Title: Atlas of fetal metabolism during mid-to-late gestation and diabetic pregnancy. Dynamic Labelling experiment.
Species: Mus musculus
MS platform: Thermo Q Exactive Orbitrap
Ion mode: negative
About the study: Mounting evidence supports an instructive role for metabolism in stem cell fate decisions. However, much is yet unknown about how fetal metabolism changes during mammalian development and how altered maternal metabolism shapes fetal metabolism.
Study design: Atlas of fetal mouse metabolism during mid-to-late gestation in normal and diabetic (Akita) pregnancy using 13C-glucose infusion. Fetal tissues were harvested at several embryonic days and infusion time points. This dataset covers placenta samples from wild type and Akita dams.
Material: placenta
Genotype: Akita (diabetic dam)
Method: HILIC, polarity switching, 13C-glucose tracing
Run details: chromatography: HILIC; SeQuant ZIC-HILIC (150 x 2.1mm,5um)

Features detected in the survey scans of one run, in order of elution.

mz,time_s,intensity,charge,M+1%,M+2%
273.8822,682,1.3e5,-,-,-
442.0155,682,8.4e4,-,-,-
543.9634,682,8.2e4,-,-,-
176.8940,682,7.7e4,-,-,-
99.9243,682,7.3e4,-,-,-
118.9254,682,7.0e4,-,-,-
274.8797,682,5.9e4,-,-,-
565.9451,682,5.7e4,-,-,-
497.0638,682,4.8e4,-,-,-
587.9269,682,3.3e4,-,-,-
402.9933,682,3.1e4,-,-,-
270.8878,682,3.0e4,-,-,-
171.0735,682,2.4e4,-,-,-
177.9018,682,2.2e4,-,-,-
178.9017,682,1.9e4,-,-,-
321.8942,682,1.3e4,-,-,-
138.9090,682,1.3e4,-,-,-
316.8907,682,1.1e4,-,-,-
156.9196,682,1.0e4,-,-,-
226.1076,682,9.4e3,-,-,-
350.8592,685,8.5e4,1,28,-
132.9220,685,4.3e4,-,-,-
136.9415,685,3.7e4,-,-,-
360.8867,685,3.5e4,-,-,-
110.9384,685,1.4e4,-,-,-
262.9184,685,1.2e4,-,-,-
200.0927,685,1.1e4,-,-,-
220.9174,685,1.1e4,-,-,-
119.0600,685,1.0e4,-,-,-
419.8570,685,9.4e3,-,-,-
87.0549,685,9.2e3,-,-,-
237.0983,689,1.4e4,-,-,-
276.9311,692,2.7e4,-,-,-
189.0403,692,1.3e4,-,-,-
132.0288,692,8.7e3,-,-,-
313.9299,696,1.0e4,-,-,-
442.8329,696,9.1e3,-,-,-
172.9644,696,9.0e3,-,-,-
320.8944,699,6.8e4,-,-,-
416.8405,699,2.2e4,-,-,-
177.0907,699,1.2e4,-,-,-
274.9240,699,1.1e4,-,-,-
221.1172,699,8.0e3,-,-,-
460.8457,702,2.9e4,-,-,-
224.0818,702,1.3e4,-,-,-
359.8694,702,1.3e4,-,-,-
246.0563,702,1.1e4,-,-,-
168.0805,702,1.1e4,-,-,-
116.0784,702,1.1e4,-,-,-
253.0852,702,1.0e4,-,-,-
280.9020,706,6.1e4,-,-,-
128.0702,706,5.1e4,-,-,-
187.1439,706,4.1e4,-,-,-
420.8535,706,3.0e4,-,-,-
244.8738,706,1.2e4,-,-,-
299.9123,706,9.8e3,-,-,-
180.9593,706,9.2e3,-,-,-
342.8758,706,8.6e3,-,-,-
343.8951,709,2.6e4,-,-,-
136.8902,709,2.2e4,-,-,-
220.8860,709,1.2e4,-,-,-
216.9207,709,1.1e4,-,-,-
326.8505,709,9.6e3,-,-,-
362.8769,709,7.8e3,-,-,-
134.8932,713,6.2e4,-,-,-
253.9052,713,1.4e4,-,-,-
200.1724,713,1.1e4,-,-,-
122.0315,713,9.6e3,-,-,-
286.0122,713,9.3e3,-,-,-
142.0859,713,8.2e3,-,-,-
268.9005,713,8.1e3,-,-,-
237.9311,716,3.9e4,-,-,-
417.9740,716,2.9e4,-,-,-
281.9016,716,1.5e4,-,-,-
156.0553,716,1.5e4,-,-,-
116.9237,716,1.2e4,-,-,-
168.0571,716,1.0e4,-,-,-
194.0810,716,7.6e3,-,-,-
244.9047,719,8.4e4,-,-,-
122.0345,719,6.2e4,-,-,-
260.9280,719,2.5e4,-,-,-
398.8714,719,1.5e4,-,-,-
191.0925,719,1.4e4,-,-,-
246.8969,719,1.3e4,-,-,-
286.8895,719,1.2e4,-,-,-
215.0919,719,9.8e3,-,-,-
126.0183,719,8.8e3,-,-,-
151.0611,719,8.4e3,-,-,-
208.9334,723,6.5e4,-,-,-
286.9111,723,4.1e4,-,-,-
144.9740,723,2.7e4,-,-,-
483.9453,723,1.5e4,-,-,-
209.0895,723,1.4e4,-,-,-
141.0543,723,1.1e4,-,-,-
180.9248,723,9.3e3,-,-,-
210.9304,726,2.7e4,-,-,-
288.9080,726,1.9e4,-,-,-
393.9552,726,1.2e4,-,-,-
485.1969,729,1.8e5,1,20,-
507.1786,729,2.4e4,-,-,-
